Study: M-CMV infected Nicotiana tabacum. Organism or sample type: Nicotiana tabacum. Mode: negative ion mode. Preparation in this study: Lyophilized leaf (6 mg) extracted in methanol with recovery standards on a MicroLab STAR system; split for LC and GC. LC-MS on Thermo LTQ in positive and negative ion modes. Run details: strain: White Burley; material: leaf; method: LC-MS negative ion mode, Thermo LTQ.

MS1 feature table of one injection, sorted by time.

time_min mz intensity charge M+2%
6.23 756.5 1.4e3 - -
6.23 959.0 1.4e3 - -
6.23 692.7 1.4e3 - -
6.23 962.7 1.4e3 1 -
6.23 782.5 1.2e3 - -
6.23 462.5 1.2e3 - -
6.23 395.4 1.1e3 - -
6.23 952.6 1.1e3 - -
6.23 970.9 1.1e3 - -
6.23 623.1 9.6e2 - -
6.23 455.5 9.2e2 - -
6.23 301.3 9.1e2 - -
6.23 467.7 8.0e2 - -
6.24 805.5 4.2e3 - -
6.24 751.3 3.3e3 1 -
6.24 433.4 1.4e3 - -
6.24 971.6 1.3e3 1 -
6.24 930.7 1.2e3 - -
6.24 634.6 9.8e2 - -
6.24 176.1 6.8e2 - -
6.24 261.2 5.8e2 - -
6.25 956.7 3.0e3 - -
6.25 895.1 1.5e3 - -
6.25 754.2 1.1e3 - -
6.25 933.6 9.3e2 - -
6.25 992.7 7.5e2 - -
6.25 209.1 7.5e2 - -
6.26 929.2 1.3e3 - -
6.26 695.7 6.0e2 - -
6.26 160.3 1.8e3 - -
6.26 958.4 9.1e2 1 -
6.26 358.2 7.0e2 - -
6.26 904.9 6.5e2 - -
6.26 489.5 5.8e2 - -
6.27 242.9 3.3e3 - -
6.27 175.1 1.4e3 - -
6.27 871.6 1.2e3 - -
6.27 305.3 6.5e2 - -
6.28 133.0 4.8e3 - -
6.28 356.8 2.5e3 - -
6.28 264.3 1.3e3 - -
6.28 953.3 9.2e2 - -
6.28 231.1 8.0e2 - -
6.28 384.8 6.3e2 - -
6.28 932.6 6.2e2 - -
6.29 362.9 7.5e2 - -
6.29 327.0 6.9e2 - -
6.29 313.3 6.6e2 - -
6.29 299.3 6.3e2 - -
6.30 228.9 3.9e3 - -
6.30 440.7 1.2e3 - -
6.30 249.2 1.2e3 - -
6.30 861.5 1.1e3 - -
6.30 244.9 6.0e2 - -
6.30 244.1 5.9e2 - -
6.30 693.5 5.6e2 - -
6.30 390.7 5.2e2 - -
6.30 926.0 5.1e2 - -
6.30 250.9 2.0e3 - -
6.30 370.8 1.8e3 - -
6.30 282.6 8.9e2 - -
6.30 320.6 6.6e2 - -
6.30 362.0 5.4e2 - -
6.30 500.8 5.1e2 - -
6.31 104.1 3.9e3 - -
6.31 401.0 3.0e3 - -
6.31 484.7 1.2e3 - -
6.31 272.7 1.2e3 - -
6.31 314.9 7.3e2 - -
6.31 418.9 7.0e2 - -
6.31 547.0 6.5e2 - -
6.31 435.1 5.6e2 - -
6.31 460.6 5.1e2 - -
6.32 162.0 1.5e3 - -
6.32 433.2 1.2e3 - -
6.32 228.2 1.2e3 - -
6.32 507.0 8.1e2 - -
6.32 348.8 7.7e2 - -
6.32 436.9 5.9e2 - -
6.32 312.4 5.8e2 - -
6.32 364.8 5.2e2 - -
6.33 286.7 1.1e3 - -
6.33 378.7 9.7e2 - -
6.33 189.1 9.2e2 - -
6.33 362.4 6.1e2 - -
6.34 326.1 7.1e2 - -
6.34 355.0 5.7e2 - -
6.35 353.0 6.1e2 - -
6.35 461.9 5.1e2 - -
6.35 198.1 1.3e3 - -
6.35 313.0 6.5e2 - -
6.35 203.0 5.5e2 - -
6.35 366.8 5.4e2 - -
6.35 261.1 5.3e2 - -
6.36 440.1 6.8e2 - -
6.36 247.0 6.7e2 - -
6.36 346.6 6.2e2 - -
6.37 221.0 8.8e2 - -
6.37 110.1 6.4e2 - -
6.37 388.1 5.6e2 - -
6.37 208.1 5.4e2 - -
6.38 164.1 4.1e3 - -
6.38 88.5 3.5e3 - -
6.38 90.2 2.1e3 - -
6.38 252.4 8.3e2 - -
6.38 108.1 7.0e2 - -
6.38 230.1 6.2e2 - -
6.38 266.5 5.8e2 - -
6.38 270.2 5.7e2 - -
6.38 388.9 5.4e2 - -
6.38 396.7 5.2e2 - -
6.39 111.1 1.6e3 - -
6.39 195.0 7.4e2 - -
6.39 398.8 5.6e2 - -
6.39 363.6 5.3e2 - -
6.40 250.2 1.3e3 - -
6.40 441.0 6.0e2 - -
6.40 398.0 5.6e2 - -
6.42 206.2 5.2e2 - -
6.44 206.9 9.4e2 - -
6.44 273.0 5.4e2 - -
6.47 178.3 1.3e3 - -
6.47 192.4 6.4e2 - -
6.49 82.5 7.3e2 - -
6.50 207.0 8.6e2 - -
6.51 328.8 8.1e2 - -
6.54 193.0 9.5e2 - -
6.54 236.9 9.0e2 - -
6.58 170.1 8.9e2 - -
6.60 86.3 2.2e3 - -
6.62 111.2 1.4e3 - -
6.72 222.2 9.7e2 - -
6.75 192.1 5.7e2 - -
6.82 236.5 5.1e2 - -
6.89 160.3 1.2e3 - -
6.94 90.2 1.9e3 - -
6.94 222.2 1.0e3 - -
7.10 178.2 8.9e2 - -
7.27 86.2 1.1e3 - -
7.27 222.1 5.5e2 - -
